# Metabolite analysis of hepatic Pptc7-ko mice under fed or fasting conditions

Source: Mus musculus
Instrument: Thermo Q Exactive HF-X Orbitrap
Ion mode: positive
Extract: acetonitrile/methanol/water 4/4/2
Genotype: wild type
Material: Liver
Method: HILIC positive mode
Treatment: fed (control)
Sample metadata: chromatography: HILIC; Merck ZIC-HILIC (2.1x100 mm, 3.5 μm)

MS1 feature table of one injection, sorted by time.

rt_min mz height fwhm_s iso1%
8.16 583.324 4.1e5 7 -
8.16 508.376 3.0e5 3 -
8.16 453.167 2.6e5 16 -
8.17 130.098 1.1e6 4 -
8.17 217.155 9.4e5 5 -
8.17 202.969 6.5e5 59 -
8.17 160.133 4.9e5 10 -
8.18 120.966 4.8e5 29 -
8.18 105.996 2.7e5 60 -
8.18 123.941 2.5e5 58 -
8.19 132.084 1.8e6 8 6
8.19 468.308 6.7e5 3 23
8.19 308.275 2.5e5 3 -
8.19 103.123 2.4e5 24 -
8.20 210.050 2.3e6 5 10
8.20 172.133 1.3e6 7 8
8.20 482.360 8.6e5 3 26
8.20 286.036 2.8e5 7 -
8.20 292.053 2.8e5 6 -
8.20 504.342 2.2e5 3 -
8.21 274.201 4.7e5 3 -
8.21 103.055 3.0e5 10 -
8.21 368.039 2.8e5 5 -
8.23 204.105 1.4e6 7 9
8.23 192.159 1.3e6 4 11
8.26 74.097 1.3e6 20 5
8.26 124.087 7.3e5 20 -
8.27 570.283 4.2e5 5 29
8.27 148.079 2.9e5 6 -
8.27 162.009 2.5e5 9 -
8.27 100.113 2.3e5 10 -
8.28 173.165 8.5e5 5 9
8.28 546.283 2.3e5 4 41
8.29 156.954 5.3e5 4 -
8.29 157.142 3.7e5 11 -
8.29 197.981 2.6e5 4 -
8.29 209.092 2.4e5 7 -
8.29 130.106 2.2e5 28 -
8.30 526.314 6.1e5 5 28
8.32 117.103 6.3e5 5 -
8.33 157.134 1.3e6 7 10
8.33 240.109 4.7e5 7 -
8.33 512.335 2.4e5 5 -
8.33 142.019 2.4e5 7 -
8.34 156.113 8.1e5 17 -
8.34 112.087 5.8e5 13 -
8.34 170.129 5.8e5 14 -
8.34 282.168 5.6e5 3 -
8.34 262.091 3.8e5 5 -
8.34 85.077 3.2e5 10 -
8.34 166.090 2.7e5 8 -
8.35 551.004 7.1e5 4 67
8.36 294.170 1.4e6 3 15
8.36 148.993 5.8e5 63 -
8.36 305.161 4.5e5 4 -
8.36 146.118 3.8e5 11 -
8.36 498.283 3.0e5 5 -
8.37 293.078 1.0e6 7 10
8.37 386.867 6.3e5 3 54
8.37 217.092 6.1e5 7 12
8.37 334.055 5.4e5 10 -
8.37 340.072 3.6e5 7 -
8.37 416.301 2.8e5 3 -
8.37 318.077 2.3e5 7 25
8.38 192.159 1.5e6 4 9
8.38 173.128 1.1e6 5 8
8.38 258.069 7.1e5 7 9
8.38 192.040 5.8e5 7 -
8.38 277.101 5.1e5 7 21
8.38 329.142 3.5e5 4 -
8.38 133.099 2.9e5 6 -
8.38 364.152 2.7e5 4 -
8.38 271.096 2.7e5 6 -
8.38 405.128 2.7e5 5 -
8.38 236.074 2.6e5 7 -
8.38 255.119 2.6e5 6 -
8.39 316.212 2.1e6 4 19
8.39 750.522 1.2e6 4 55
8.39 107.967 9.6e5 25 -
8.39 736.517 4.3e5 3 -
8.39 502.280 3.3e5 5 37
8.40 245.222 1.4e6 5 15
8.40 200.074 9.6e5 5 -
8.40 416.058 2.5e5 8 -
8.42 116.107 2.5e6 5 7
8.42 529.980 9.9e5 3 81
8.43 177.102 2.6e6 3 12
8.43 190.097 7.6e5 3 -
8.43 173.071 6.7e5 3 -
8.43 112.087 6.3e5 4 -
8.43 235.108 4.4e5 3 -
8.43 159.113 3.8e5 5 -
8.43 138.091 3.7e5 6 -
8.43 594.040 3.4e5 4 75
8.43 500.301 3.2e5 5 28
8.44 199.157 8.3e5 4 23
8.44 397.306 6.2e5 4 29
8.45 194.121 1.9e6 3 8
8.45 748.543 8.2e5 6 56
8.45 132.113 8.1e5 3 -
